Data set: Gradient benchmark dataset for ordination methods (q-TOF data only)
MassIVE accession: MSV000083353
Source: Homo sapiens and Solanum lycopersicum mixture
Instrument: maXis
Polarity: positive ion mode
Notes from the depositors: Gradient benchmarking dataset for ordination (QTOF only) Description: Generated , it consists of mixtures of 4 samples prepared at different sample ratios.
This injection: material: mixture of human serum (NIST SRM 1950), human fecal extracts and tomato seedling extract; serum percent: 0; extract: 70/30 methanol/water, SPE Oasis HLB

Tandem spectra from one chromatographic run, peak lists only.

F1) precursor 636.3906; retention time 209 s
87.0447 / 0.105
89.0607 / 0.380
102.0669 / 0.088
115.0758 / 0.049
117.0895 / 0.100
124.0823 / 0.055
133.0869 / 1.000
134.0896 / 0.103
166.0888 / 0.070
168.1039 / 0.063
175.0967 / 0.065
177.1117 / 0.617
178.1174 / 0.051
188.1033 / 0.051
221.1380 / 0.186
239.1493 / 0.108
243.1217 / 0.051
283.1496 / 0.055
283.1767 / 0.204
287.1468 / 0.048
391.1935 / 0.049
525.2747 / 0.050

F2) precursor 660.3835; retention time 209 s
89.0584 / 0.174
133.0853 / 0.872
144.0809 / 0.592
147.0380 / 0.179
166.0920 / 0.583
177.1125 / 1.000
178.1150 / 0.158
182.0630 / 0.169
188.1045 / 0.416
210.1175 / 0.207
221.1364 / 0.433
232.1274 / 0.295
277.0907 / 0.161
331.1685 / 0.224
393.2083 / 0.173
419.2268 / 0.155
507.2751 / 0.186
602.0151 / 0.210
657.3719 / 0.202
658.0229 / 0.223
658.3618 / 0.778
658.7070 / 0.343

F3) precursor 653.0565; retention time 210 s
87.0446 / 0.068
89.0602 / 0.156
133.0865 / 1.000
144.0791 / 0.072
160.0459 / 0.062
166.0895 / 0.147
175.0976 / 0.092
177.1123 / 0.900
178.1159 / 0.071
188.1047 / 0.271
210.1146 / 0.064
221.1384 / 0.186
239.1230 / 0.062
243.1187 / 0.124
283.1747 / 0.218
287.1473 / 0.061
331.1719 / 0.091
391.1966 / 0.066
437.2256 / 0.085
481.2682 / 0.095
525.2836 / 0.066
602.0209 / 0.061

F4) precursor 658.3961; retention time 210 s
89.0604 / 0.344
102.0695 / 0.109
133.0874 / 0.759
134.0891 / 0.116
144.0778 / 0.199
146.0997 / 0.188
166.0894 / 0.278
175.1008 / 0.137
177.1147 / 1.000
188.1053 / 0.192
210.1175 / 0.161
221.1369 / 0.210
251.0793 / 0.117
254.1460 / 0.158
276.1581 / 0.113
283.1694 / 0.137
309.1946 / 0.125
353.1829 / 0.116
375.1967 / 0.164
435.2245 / 0.144
569.3147 / 0.158
602.0165 / 0.167

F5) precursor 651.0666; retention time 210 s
89.0588 / 0.299
102.0669 / 0.093
133.0868 / 1.000
144.0413 / 0.077
166.0924 / 0.080
175.0964 / 0.114
177.1117 / 0.729
178.1190 / 0.082
180.1044 / 0.089
188.1036 / 0.133
221.1397 / 0.283
239.1446 / 0.065
265.1595 / 0.102
266.1720 / 0.071
273.1145 / 0.073
283.1742 / 0.131
331.1712 / 0.095
375.1958 / 0.108
419.2209 / 0.071
525.2878 / 0.071
569.3222 / 0.078
622.0404 / 0.096

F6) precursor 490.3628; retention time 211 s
123.0807 / 0.038
133.0867 / 0.046
135.0807 / 0.264
145.1000 / 0.027
147.0806 / 0.126
147.1176 / 0.039
149.0963 / 0.108
159.1165 / 0.038
161.0973 / 0.031
161.1331 / 0.323
173.1325 / 0.031
255.2093 / 0.336
256.2123 / 0.060
273.2212 / 1.000
274.2249 / 0.219
383.2908 / 0.101
395.2930 / 0.072
412.3180 / 0.233
413.3217 / 0.100
443.3153 / 0.150
444.3194 / 0.055
472.3427 / 0.037

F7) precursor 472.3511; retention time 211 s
117.0707 / 0.071
135.0801 / 0.398
145.1047 / 0.086
147.0833 / 0.238
147.1138 / 0.137
149.0941 / 0.148
159.1178 / 0.169
161.1332 / 0.811
162.1349 / 0.074
164.1078 / 0.099
215.1792 / 0.135
217.1554 / 0.077
255.2130 / 0.517
273.2212 / 1.000
274.2248 / 0.210
301.1489 / 0.087
349.1411 / 0.095
383.2957 / 0.089
395.2845 / 0.178
412.3200 / 0.440
413.3325 / 0.118
443.3120 / 0.109

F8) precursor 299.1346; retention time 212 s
91.0538 / 0.043
103.0548 / 0.037
105.0697 / 0.216
107.0497 / 1.000
108.0544 / 0.087
115.0531 / 0.035
117.0700 / 0.046
121.0661 / 0.040
133.0646 / 0.826
134.0676 / 0.044
145.0647 / 0.394
146.0657 / 0.037
149.0614 / 0.044
155.0614 / 0.076
159.0810 / 0.081
202.0788 / 0.037
220.0904 / 0.062
231.0754 / 0.042
235.1083 / 0.066
245.0984 / 0.138
248.0811 / 0.078
263.1045 / 0.065

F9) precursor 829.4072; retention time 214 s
118.0667 / 0.027
119.0705 / 0.045
120.0768 / 0.030
146.0461 / 0.032
146.0613 / 0.050
225.1023 / 0.031
250.1543 / 1.000
251.1578 / 0.146
265.1304 / 0.043
282.1125 / 0.028
293.1277 / 0.071
299.1360 / 0.029
310.1913 / 0.066
311.1959 / 0.042
312.1937 / 0.056
338.1844 / 0.144
355.1324 / 0.038
356.1955 / 0.109
357.1937 / 0.034
474.2007 / 0.033
622.0212 / 0.029
794.8092 / 0.029

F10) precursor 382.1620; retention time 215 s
134.0470 / 0.045
182.0500 / 1.000
183.0522 / 0.074
184.0450 / 0.030
194.0495 / 0.263
195.0542 / 0.023
250.1119 / 0.534
251.1149 / 0.057

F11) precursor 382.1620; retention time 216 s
182.0500 / 1.000
183.0510 / 0.060
184.0457 / 0.045
194.0498 / 0.307
195.0512 / 0.026
250.1127 / 0.420
251.1147 / 0.049
252.1076 / 0.028

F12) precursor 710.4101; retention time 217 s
89.0608 / 0.221
109.1027 / 0.114
113.0536 / 0.174
130.0661 / 0.129
133.0862 / 0.306
181.0471 / 0.118
293.1236 / 0.228
294.1214 / 0.105
343.1702 / 0.148
417.1036 / 0.103
458.2079 / 0.221
458.2994 / 0.095
459.2178 / 0.177
459.2673 / 0.096
460.2193 / 0.428
511.2825 / 0.105
584.3007 / 0.153
584.3396 / 0.137
585.3057 / 1.000
586.3088 / 0.362
587.2994 / 0.110
708.3676 / 0.387

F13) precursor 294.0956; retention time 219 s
115.0542 / 0.092
128.0514 / 0.097
133.0563 / 0.064
145.0618 / 0.055
149.0161 / 1.000
150.0193 / 0.142
151.0149 / 0.153
156.0805 / 0.084
157.0843 / 0.072
177.0080 / 0.081
177.0351 / 0.078
179.0278 / 0.074
185.0827 / 0.141
188.0739 / 0.061
192.0564 / 0.246
199.1510 / 0.063
213.0567 / 0.065
220.0540 / 0.945
221.0557 / 0.204
222.0486 / 0.204
248.0471 / 0.096
250.0503 / 0.061

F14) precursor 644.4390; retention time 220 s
110.0743 / 0.336
111.0751 / 0.147
156.0775 / 1.000
157.0786 / 0.151
173.1326 / 0.151
180.1089 / 0.231
254.1503 / 0.506
267.0383 / 0.149
325.1589 / 0.163
339.1494 / 0.219
446.3254 / 0.205
492.3201 / 0.725
493.3334 / 0.166
510.3326 / 0.531
546.3495 / 0.391
602.0271 / 0.328
608.4053 / 0.254
622.0386 / 0.163
626.4172 / 0.440
627.1833 / 0.170
627.4139 / 0.158
637.9739 / 0.177

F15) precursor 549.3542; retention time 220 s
299.1752 / 0.501
300.1824 / 1.000
301.1865 / 0.231
302.1904 / 0.025
424.2577 / 0.146
425.2648 / 0.169
426.2700 / 0.077

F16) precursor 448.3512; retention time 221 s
95.0834 / 0.034
128.0723 / 0.030
145.0987 / 0.037
147.1188 / 0.031
156.1012 / 0.078
159.1033 / 0.034
159.1209 / 0.031
161.1298 / 0.048
163.1086 / 0.048
165.0943 / 0.030
173.1314 / 0.089
180.1013 / 0.030
255.2103 / 0.293
256.2121 / 0.030
273.2215 / 0.347
274.2260 / 0.061
383.2984 / 0.046
430.3296 / 1.000
431.2878 / 0.031
431.3336 / 0.258
445.3849 / 0.114
446.3811 / 0.050

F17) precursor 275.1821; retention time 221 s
110.0607 / 0.322
124.0746 / 0.181
136.0777 / 0.309
136.1119 / 0.127
140.0733 / 0.193
164.0725 / 0.335
197.1061 / 0.410
198.1137 / 0.325
211.1242 / 0.264
212.1277 / 0.267
213.1378 / 0.145
225.1387 / 0.802
226.1460 / 0.550
227.1512 / 0.504
231.1486 / 0.255
232.1362 / 0.132
239.1543 / 0.453
240.1631 / 0.412
241.1709 / 1.000
260.1269 / 0.227
270.1323 / 0.147
271.1441 / 0.209

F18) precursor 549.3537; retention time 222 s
299.1749 / 0.484
300.1823 / 1.000
301.1857 / 0.191
424.2580 / 0.113
425.2646 / 0.186
426.2687 / 0.055

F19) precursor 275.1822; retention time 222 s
110.0613 / 0.277
120.0811 / 0.129
124.0784 / 0.169
125.0857 / 0.142
126.0925 / 0.165
136.0761 / 0.394
136.1118 / 0.127
138.0911 / 0.165
140.0716 / 0.140
164.0704 / 0.317
197.1073 / 0.213
198.1137 / 0.391
211.1211 / 0.368
212.1291 / 0.173
225.1412 / 0.945
226.1470 / 0.522
227.1541 / 0.613
231.1519 / 0.164
239.1530 / 0.357
240.1562 / 0.255
241.1684 / 1.000
271.1445 / 0.223

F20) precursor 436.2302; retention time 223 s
130.0666 / 0.073
144.0449 / 1.000
145.0485 / 0.060
145.1025 / 0.037
147.1209 / 0.034
150.0925 / 0.044
155.0712 / 0.029
159.1156 / 0.053
162.1275 / 0.085
163.1319 / 0.053
168.1066 / 0.055
174.1310 / 0.029
196.0949 / 0.036
239.0645 / 0.043
267.0599 / 0.087
275.1711 / 0.030
311.1269 / 0.043
397.3254 / 0.045
398.3285 / 0.044
415.3416 / 0.127
416.3434 / 0.055
433.3510 / 0.192

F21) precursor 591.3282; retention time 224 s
299.1391 / 0.505
300.1424 / 0.083
406.2119 / 0.035
464.2159 / 0.030
466.2318 / 1.000
467.2351 / 0.321
468.2395 / 0.056

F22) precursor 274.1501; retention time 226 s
84.0848 / 0.054
91.0527 / 0.051
105.0724 / 0.074
115.0540 / 0.443
119.0509 / 0.053
121.0584 / 0.053
123.0470 / 0.270
130.0623 / 0.052
133.0674 / 0.211
134.0695 / 0.056
134.0966 / 0.055
136.0790 / 0.068
143.0494 / 0.316
147.0455 / 0.216
148.0563 / 0.051
151.0998 / 0.091
152.1087 / 0.178
161.0601 / 0.195
171.0433 / 0.320
189.0556 / 1.000
189.1411 / 0.057
190.0575 / 0.160

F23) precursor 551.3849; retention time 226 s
126.0934 / 0.020
227.1527 / 0.021
299.1747 / 0.141
300.1816 / 0.285
301.1912 / 0.529
302.1920 / 0.114
303.1898 / 0.021
424.2599 / 0.024
425.2651 / 0.054
426.2731 / 1.000
427.2771 / 0.307
428.2784 / 0.066
549.3395 / 0.045

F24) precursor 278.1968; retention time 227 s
91.0554 / 0.225
105.0710 / 0.369
115.0548 / 0.115
117.0707 / 0.443
129.0707 / 0.185
155.0866 / 0.280
178.0783 / 0.320
179.0862 / 0.367
180.0896 / 0.058
190.0790 / 0.061
191.0866 / 1.000
192.0916 / 0.286
193.1023 / 0.170
203.0867 / 0.323
204.0938 / 0.347
205.1012 / 0.545
206.1053 / 0.088
217.1017 / 0.120
218.1098 / 0.680
219.1120 / 0.137
233.1329 / 0.566
234.1359 / 0.107

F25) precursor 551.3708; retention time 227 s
126.0924 / 0.024
180.1032 / 0.021
300.1836 / 0.058
301.1911 / 0.565
302.1941 / 0.125
426.2740 / 1.000
427.2764 / 0.301
428.2798 / 0.042

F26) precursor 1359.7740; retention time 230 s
187.1498 / 0.183
201.1642 / 0.187
203.1807 / 0.177
235.1344 / 0.310
247.1714 / 0.122
391.2983 / 0.248
409.3080 / 0.167
419.2953 / 0.182
435.2890 / 0.214
437.3039 / 1.000
438.3063 / 0.285
439.3149 / 0.120
453.2987 / 0.323
455.3141 / 0.542
456.3192 / 0.181
465.2999 / 0.157
471.3085 / 0.119
481.2948 / 0.248
482.2961 / 0.100
483.3077 / 0.161
499.3026 / 0.132
953.6150 / 0.097

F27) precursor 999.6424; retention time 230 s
173.1338 / 0.260
175.1490 / 0.211
185.1332 / 0.189
187.1496 / 0.472
189.1636 / 0.281
191.1795 / 0.259
199.1487 / 0.170
201.1643 / 0.571
203.1801 / 0.249
235.1342 / 0.631
391.2990 / 0.515
392.3008 / 0.163
409.3097 / 0.365
419.2944 / 0.313
435.2872 / 0.309
437.3037 / 1.000
438.3081 / 0.339
453.2985 / 0.436
455.3162 / 0.658
456.3156 / 0.196
465.2996 / 0.167
481.2933 / 0.400

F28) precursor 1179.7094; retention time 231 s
173.1346 / 0.159
187.1488 / 0.365
199.1492 / 0.184
201.1653 / 0.312
203.1817 / 0.184
235.1339 / 0.193
247.1709 / 0.192
249.1506 / 0.189
391.3002 / 0.472
409.3108 / 0.392
419.2938 / 0.277
435.2884 / 0.287
437.3047 / 1.000
438.3085 / 0.317
451.2834 / 0.216
453.2977 / 0.541
455.3156 / 0.802
456.3162 / 0.285
471.3076 / 0.314
481.2933 / 0.581
482.2961 / 0.178
499.3073 / 0.174

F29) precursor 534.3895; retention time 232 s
121.0656 / 0.071
159.1210 / 0.040
161.0962 / 0.061
161.1324 / 0.074
165.0904 / 0.071
178.1268 / 0.064
182.1216 / 0.044
255.2112 / 0.069
281.2278 / 0.142
299.2366 / 0.471
300.2412 / 0.144
317.2459 / 0.199
318.2531 / 0.052
427.3199 / 0.306
428.3206 / 0.082
456.3483 / 0.325
457.3479 / 0.093
474.3547 / 1.000
475.3646 / 0.259
476.3725 / 0.057
516.3680 / 0.144
517.3796 / 0.056

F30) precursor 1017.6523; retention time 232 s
173.1354 / 0.199
187.1492 / 0.522
189.1605 / 0.178
191.1787 / 0.208
201.1640 / 0.488
235.1344 / 0.217
247.1690 / 0.214
259.1697 / 0.203
391.2997 / 0.661
392.3068 / 0.267
409.3141 / 0.623
410.3137 / 0.210
419.2969 / 0.418
435.2878 / 0.246
437.3046 / 1.000
438.3127 / 0.279
453.2995 / 0.476
454.3073 / 0.234
455.3146 / 0.676
471.3129 / 0.221
481.2948 / 0.538
499.3067 / 0.228

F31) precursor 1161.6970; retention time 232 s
173.1312 / 0.223
187.1494 / 0.528
201.1610 / 0.317
213.1636 / 0.237
235.1350 / 0.416
247.1695 / 0.282
391.3006 / 0.586
392.2992 / 0.170
409.3077 / 0.333
419.2939 / 0.356
435.2863 / 0.319
437.3029 / 1.000
438.3035 / 0.281
439.3213 / 0.229
451.2845 / 0.239
453.3022 / 0.449
454.3043 / 0.276
455.3162 / 0.812
456.3168 / 0.330
481.2946 / 0.493
482.3035 / 0.179
643.3430 / 0.206

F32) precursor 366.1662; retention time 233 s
137.0591 / 0.062
152.0549 / 0.050
182.0506 / 1.000
183.0508 / 0.058
194.0505 / 0.109
242.0919 / 0.051
250.1110 / 0.388
266.1616 / 0.052
339.2151 / 0.070

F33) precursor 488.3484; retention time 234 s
135.0830 / 0.299
142.0894 / 0.110
147.1182 / 0.107
149.0955 / 0.189
149.1360 / 0.110
161.0999 / 0.145
161.1337 / 0.740
162.1345 / 0.146
180.1069 / 0.117
244.0936 / 0.188
255.2105 / 0.173
271.2059 / 1.000
272.2089 / 0.194
273.2210 / 0.556
274.2254 / 0.114
383.2934 / 0.293
410.3046 / 0.347
412.3223 / 0.407
430.3331 / 0.807
431.3304 / 0.114
441.3013 / 0.214
472.3377 / 0.212

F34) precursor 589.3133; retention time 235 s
126.0914 / 0.063
201.0520 / 0.066
283.0636 / 0.045
284.1119 / 0.046
297.1262 / 0.410
298.1319 / 0.079
300.1475 / 0.052
316.0790 / 0.049
392.1133 / 0.045
419.2175 / 0.073
421.2436 / 0.056
462.1905 / 0.161
463.2114 / 0.090
464.0985 / 0.056
464.2179 / 1.000
465.1465 / 0.091
465.2220 / 0.315
466.1524 / 0.065
466.2240 / 0.044
557.9612 / 0.078
558.0167 / 0.117
587.2927 / 0.054

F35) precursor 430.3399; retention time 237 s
107.0819 / 0.021
109.1039 / 0.051
112.0768 / 0.202
113.0797 / 0.024
124.1115 / 0.036
147.1180 / 0.031
149.0967 / 0.021
161.1326 / 0.078
171.1171 / 0.023
255.2128 / 0.046
271.2046 / 0.064
273.2198 / 0.075
394.3138 / 0.027
412.3220 / 1.000
413.3235 / 0.268
414.3350 / 0.120

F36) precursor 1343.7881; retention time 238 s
163.1475 / 0.078
185.1373 / 0.081
187.1483 / 0.163
189.1629 / 0.080
201.1639 / 0.159
203.1459 / 0.089
203.1814 / 0.149
213.1669 / 0.077
235.1330 / 0.200
391.3006 / 0.270
409.3079 / 0.111
419.2963 / 0.385
421.3078 / 0.121
437.3044 / 1.000
438.3085 / 0.208
439.3210 / 0.126
455.3164 / 0.636
456.3180 / 0.208
465.2992 / 0.111
473.3182 / 0.087
483.3134 / 0.270
501.3239 / 0.111

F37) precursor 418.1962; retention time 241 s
130.0664 / 0.301
131.0689 / 0.031
145.1012 / 0.023
169.1040 / 0.032
187.0756 / 0.024
199.1510 / 0.022
213.1680 / 0.023
225.1655 / 0.032
243.0889 / 0.028
244.0969 / 1.000
245.0995 / 0.133
246.1047 / 0.023
251.1808 / 0.047
287.1120 / 0.035
289.1304 / 0.449
290.1330 / 0.076
295.1398 / 0.022
365.2845 / 0.030

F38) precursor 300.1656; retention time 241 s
103.0550 / 0.077
115.0564 / 0.038
124.0766 / 0.038
129.0698 / 0.036
131.0494 / 0.088
138.0932 / 0.088
141.0710 / 0.637
142.0770 / 0.065
149.0586 / 0.048
151.1014 / 0.055
152.1117 / 0.042
164.1075 / 0.058
169.0665 / 1.000
170.0697 / 0.152
173.0574 / 0.061
187.0756 / 0.209
197.0609 / 0.191
198.0656 / 0.052
215.0708 / 0.357
215.1225 / 0.044
228.1251 / 0.038
243.1560 / 0.043

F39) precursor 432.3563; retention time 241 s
112.0756 / 0.165
124.1187 / 0.039
149.0968 / 0.034
159.1203 / 0.043
161.1365 / 0.089
162.1293 / 0.102
163.1145 / 0.028
211.1489 / 0.033
214.1671 / 0.030
255.1990 / 0.052
271.2075 / 0.096
273.2245 / 0.080
274.2292 / 0.033
357.2701 / 0.030
396.3279 / 0.028
397.3353 / 0.031
412.3224 / 0.152
413.3256 / 0.127
414.3371 / 1.000
415.3396 / 0.386
416.3470 / 0.049
430.3323 / 0.102

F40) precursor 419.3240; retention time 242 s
107.0869 / 0.114
130.0658 / 0.263
143.0884 / 0.133
145.1011 / 0.101
157.1031 / 0.081
169.1040 / 0.058
173.1361 / 0.058
183.1206 / 0.103
185.1364 / 0.070
195.1192 / 0.061
199.1492 / 0.058
213.1705 / 0.068
239.1809 / 0.122
244.0977 / 1.000
245.1004 / 0.162
251.1829 / 0.197
265.1942 / 0.061
289.1316 / 0.410
290.1328 / 0.104
295.1456 / 0.118
365.2782 / 0.071
383.2997 / 0.085

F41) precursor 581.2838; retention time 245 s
199.1076 / 0.526
264.0161 / 0.432
272.1232 / 0.432
326.1380 / 0.479
355.0973 / 0.532
438.2010 / 0.605
453.3107 / 0.426
480.2486 / 0.642
486.1359 / 0.463
521.2458 / 0.537
522.2487 / 0.653
537.2619 / 0.458
539.2520 / 0.963
554.2788 / 0.405
562.1946 / 0.505
579.2451 / 0.479
579.3526 / 1.000

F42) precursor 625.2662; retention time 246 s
331.9558 / 0.021
393.9705 / 0.044
413.9790 / 0.022
415.9723 / 0.021
455.9876 / 0.028
475.9949 / 0.037
477.9884 / 0.061
540.0070 / 0.159
541.0091 / 0.039
558.0166 / 0.053
622.0289 / 1.000
623.0318 / 0.320

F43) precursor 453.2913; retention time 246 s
105.0717 / 0.194
107.0873 / 0.238
147.1222 / 0.238
166.0925 / 0.166
180.1066 / 0.169
187.1466 / 0.159
203.1739 / 0.177
213.1580 / 0.270
295.1557 / 0.291
296.1541 / 0.205
325.2565 / 0.371
326.2630 / 0.190
343.2628 / 0.167
351.2493 / 1.000
352.2539 / 0.391
363.1338 / 0.194
375.2460 / 0.548
388.2898 / 0.169
393.2580 / 0.851
394.2663 / 0.270
416.1498 / 0.424
434.1695 / 0.205

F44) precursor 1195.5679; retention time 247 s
115.0398 / 0.076
141.0567 / 0.091
143.0695 / 0.079
155.0488 / 0.073
155.0735 / 0.171
163.0623 / 0.084
171.0345 / 0.059
199.0985 / 0.120
200.1012 / 0.061
229.0740 / 0.055
295.1001 / 0.296
325.1184 / 0.070
331.2245 / 0.091
366.1467 / 0.059
428.2938 / 0.069
445.2941 / 1.000
446.2952 / 0.321
447.2992 / 0.084
501.2166 / 0.055
589.3281 / 0.060
607.3453 / 0.468
608.3443 / 0.057

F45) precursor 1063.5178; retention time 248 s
115.0396 / 0.032
133.0518 / 0.028
145.0511 / 0.072
163.0621 / 0.105
259.0834 / 0.027
295.1031 / 0.082
295.2064 / 0.035
313.2175 / 0.027
325.1129 / 0.080
331.2277 / 0.121
332.2308 / 0.031
409.2719 / 0.041
427.2853 / 0.118
428.2849 / 0.045
445.2953 / 1.000
446.2987 / 0.288
447.2981 / 0.053
607.3499 / 0.114
608.3563 / 0.027

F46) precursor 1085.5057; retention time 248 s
137.0637 / 0.178
141.0593 / 0.417
155.0729 / 1.000
169.0821 / 0.169
196.0652 / 0.205
199.0971 / 0.216
205.0909 / 0.184
217.1102 / 0.182
274.0955 / 0.184
293.1930 / 0.239
314.1148 / 0.201
331.2444 / 0.169
445.2741 / 0.178
445.3004 / 0.220
753.8520 / 0.193

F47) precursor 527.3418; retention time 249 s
97.0633 / 0.611
109.1053 / 0.596
121.0635 / 0.886
125.0936 / 0.741
149.0597 / 0.634
163.0322 / 0.695
171.1230 / 0.893
174.0955 / 0.733
189.1318 / 0.649
195.0690 / 0.626
207.1114 / 0.641
234.9967 / 0.749
266.0864 / 1.000
273.2264 / 0.626
300.1448 / 0.641
311.1383 / 0.641
331.1548 / 0.664
357.2173 / 0.672
464.1628 / 0.626
483.3414 / 0.924
524.1667 / 0.611
524.3298 / 0.764

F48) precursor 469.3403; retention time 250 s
107.0885 / 0.405
109.1022 / 0.304
119.0869 / 0.695
121.1020 / 0.406
133.1030 / 0.550
145.1033 / 0.858
147.1173 / 0.419
157.1022 / 0.278
159.1176 / 0.782
161.1342 / 0.374
173.1359 / 0.557
175.1501 / 0.439
185.1349 / 0.720
187.1505 / 0.967
189.1653 / 0.284
199.1493 / 0.785
201.1647 / 1.000
203.1449 / 0.676
213.1643 / 0.744
219.1750 / 0.388
245.1569 / 0.292
405.3171 / 0.678

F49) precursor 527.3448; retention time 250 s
95.0849 / 0.220
131.0902 / 0.160
144.0813 / 0.195
161.1269 / 0.164
177.1651 / 0.166
185.1347 / 0.162
187.1522 / 0.206
203.1007 / 0.180
213.1658 / 0.311
227.1852 / 0.231
245.1421 / 0.178
267.2110 / 0.164
346.1899 / 0.237
455.2967 / 1.000
456.2910 / 0.448
457.2993 / 0.175
473.3108 / 0.659
474.3068 / 0.288
474.3365 / 0.233
475.2968 / 0.253
483.3471 / 0.175
490.3412 / 0.260

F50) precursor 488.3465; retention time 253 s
121.0663 / 0.075
147.0808 / 0.030
156.1025 / 0.031
161.0977 / 0.082
161.1345 / 0.267
162.1365 / 0.028
165.0927 / 0.066
178.1242 / 0.039
179.1083 / 0.034
253.1944 / 0.041
271.2065 / 0.807
272.2107 / 0.142
381.2784 / 0.334
382.2822 / 0.106
392.2959 / 0.031
410.3056 / 0.381
411.3070 / 0.109
428.3159 / 1.000
429.3191 / 0.292
430.3204 / 0.042
470.3262 / 0.127
471.3286 / 0.056

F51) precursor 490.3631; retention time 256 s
121.0670 / 0.098
147.1180 / 0.061
156.1038 / 0.062
161.0977 / 0.078
161.1339 / 0.125
165.0915 / 0.100
178.1250 / 0.060
215.1837 / 0.063
255.2118 / 0.422
256.2191 / 0.074
271.2065 / 0.117
273.2230 / 0.558
274.2273 / 0.098
383.2956 / 0.291
384.2991 / 0.083
401.3040 / 0.078
412.3221 / 0.288
413.3249 / 0.120
428.3136 / 0.100
430.3324 / 1.000
431.3351 / 0.310
472.3444 / 0.168

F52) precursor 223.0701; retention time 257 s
77.0389 / 0.065
124.0831 / 0.067
151.0276 / 0.064
169.0358 / 0.269
191.0024 / 0.757
192.0061 / 0.084
196.9786 / 0.130
197.9817 / 0.084
207.0363 / 0.875
208.0383 / 0.178
209.0117 / 1.000
210.0153 / 0.152
211.0122 / 0.142
215.9909 / 0.151
216.9976 / 0.079

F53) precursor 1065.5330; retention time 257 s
111.0474 / 0.067
115.0380 / 0.169
127.0414 / 0.109
141.0564 / 0.092
145.0515 / 0.145
155.0716 / 0.219
163.0607 / 0.236
259.0783 / 0.086
295.1030 / 0.309
297.2215 / 0.074
325.1084 / 0.150
333.2416 / 0.126
429.2953 / 0.136
447.3116 / 1.000
448.3146 / 0.240
482.1794 / 0.069
609.3624 / 0.210
610.3738 / 0.112
625.1815 / 0.163
626.1921 / 0.086
627.1719 / 0.118
629.1825 / 0.070

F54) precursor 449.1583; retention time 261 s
86.0604 / 0.095
107.0884 / 0.042
111.0803 / 0.036
145.1041 / 0.061
149.0950 / 0.037
157.1013 / 0.054
159.1154 / 0.046
169.0987 / 0.037
199.1473 / 0.036
216.1164 / 0.034
221.1104 / 0.037
250.1854 / 0.035
251.1798 / 0.042
258.0362 / 0.079
271.2126 / 0.044
286.0278 / 1.000
287.0291 / 0.107
288.0255 / 0.173
318.0490 / 0.132
319.0537 / 0.064
320.0520 / 0.035
364.1021 / 0.042

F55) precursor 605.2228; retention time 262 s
126.0929 / 0.026
137.0255 / 0.024
153.0253 / 0.028
166.0853 / 0.031
180.1060 / 0.028
271.1404 / 0.032
289.1523 / 0.051
315.0534 / 0.151
316.0492 / 0.023
406.0898 / 0.107
407.0979 / 0.041
437.1576 / 0.023
438.1323 / 0.023
462.1161 / 0.026
478.1130 / 0.052
479.1213 / 0.145
480.1304 / 1.000
480.2595 / 0.032
481.0846 / 0.036
481.1332 / 0.281
482.1319 / 0.106
605.2205 / 0.083

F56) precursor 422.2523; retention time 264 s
124.0773 / 0.028
130.0657 / 0.470
131.0682 / 0.056
138.0946 / 0.042
166.0864 / 0.241
167.0875 / 0.038
168.1021 / 0.039
180.1035 / 0.200
185.1078 / 0.065
199.1255 / 0.086
222.1178 / 0.031
235.1228 / 0.042
236.1323 / 0.031
255.1507 / 0.296
255.2107 / 0.027
256.1539 / 0.075
277.1347 / 0.062
280.1232 / 0.073
295.1462 / 1.000
296.1476 / 0.201
297.1567 / 0.163
298.1652 / 0.034

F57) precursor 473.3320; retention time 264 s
131.0886 / 0.088
147.1221 / 0.062
149.0999 / 0.060
159.1190 / 0.063
161.1349 / 0.356
163.1127 / 0.132
197.1105 / 0.073
199.1495 / 0.062
255.2144 / 0.384
273.2208 / 1.000
274.2246 / 0.111
335.1356 / 0.111
385.3063 / 0.255
386.3167 / 0.077
396.3279 / 0.182
397.3212 / 0.090
414.2769 / 0.108
414.3381 / 0.919
415.3359 / 0.260
416.3413 / 0.104
456.3494 / 0.157
457.3560 / 0.062

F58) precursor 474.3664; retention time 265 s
121.1004 / 0.036
131.0871 / 0.083
140.1087 / 0.046
145.1040 / 0.044
147.1177 / 0.056
149.0982 / 0.193
159.1201 / 0.053
161.1343 / 0.244
162.1360 / 0.075
163.1137 / 0.103
255.2121 / 0.255
256.2136 / 0.090
273.2230 / 1.000
274.2260 / 0.185
385.3083 / 0.220
386.3132 / 0.059
396.3299 / 0.125
397.3134 / 0.051
414.3362 / 0.828
415.3407 / 0.267
456.3485 / 0.107
457.3507 / 0.050

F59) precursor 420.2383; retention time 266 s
119.0490 / 0.246
126.0807 / 0.050
130.0659 / 0.237
131.0724 / 0.092
166.0873 / 0.385
167.0894 / 0.092
180.1023 / 0.109
189.0674 / 0.049
197.0111 / 0.052
210.1372 / 0.063
249.1348 / 0.064
251.1205 / 0.088
258.1326 / 0.050
277.1212 / 0.055
279.1000 / 0.057
281.1268 / 0.050
293.2017 / 0.090
295.1434 / 1.000
296.1490 / 0.230
297.1580 / 0.078
339.2038 / 0.054
420.2378 / 0.051

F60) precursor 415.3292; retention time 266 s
121.1000 / 0.260
145.1044 / 0.668
147.1175 / 0.390
159.1208 / 0.407
161.1339 / 0.930
169.1024 / 0.307
171.1192 / 0.217
173.1321 / 0.205
197.1355 / 0.240
201.1659 / 0.156
211.1510 / 0.194
225.1631 / 0.187
237.1621 / 0.169
251.1795 / 0.273
253.1913 / 0.253
255.2130 / 0.702
269.1880 / 0.276
273.2223 / 1.000
274.2236 / 0.258
279.2099 / 0.203
379.2978 / 0.321
398.3421 / 0.942

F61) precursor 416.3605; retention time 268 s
107.0868 / 0.055
114.0928 / 0.073
124.1129 / 0.060
126.1292 / 0.080
133.1010 / 0.061
135.1176 / 0.055
145.1027 / 0.084
147.1175 / 0.155
149.1335 / 0.051
159.1174 / 0.098
161.1341 / 1.000
162.1373 / 0.108
163.1134 / 0.053
173.1337 / 0.073
199.1485 / 0.043
213.1676 / 0.040
255.2123 / 0.699
256.2159 / 0.119
273.2229 / 0.894
274.2249 / 0.155
398.3413 / 0.810
399.3447 / 0.231

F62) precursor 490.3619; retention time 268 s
121.0663 / 0.040
147.1182 / 0.047
161.0973 / 0.048
161.1332 / 0.071
165.0927 / 0.055
178.1233 / 0.045
179.1087 / 0.033
215.1809 / 0.028
255.2112 / 0.298
256.2159 / 0.055
273.2219 / 0.451
274.2263 / 0.076
383.2946 / 0.279
384.2979 / 0.080
401.3055 / 0.031
412.3210 / 0.314
413.3229 / 0.092
430.3315 / 1.000
431.3347 / 0.297
432.3380 / 0.037
472.3417 / 0.145
473.3457 / 0.049

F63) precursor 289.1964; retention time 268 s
198.0801 / 0.082
199.0871 / 0.313
200.0900 / 0.116
202.1220 / 0.079
213.1042 / 0.426
214.1111 / 0.146
215.1555 / 0.076
227.1165 / 0.089
228.1263 / 0.561
229.1352 / 0.239
230.1571 / 0.077
231.1535 / 0.097
241.1355 / 0.089
243.1505 / 1.000
244.1506 / 0.166
257.1672 / 0.269
258.1703 / 0.647
259.1431 / 0.315
259.1737 / 0.187
260.1449 / 0.092
274.1731 / 0.112
289.1944 / 0.084
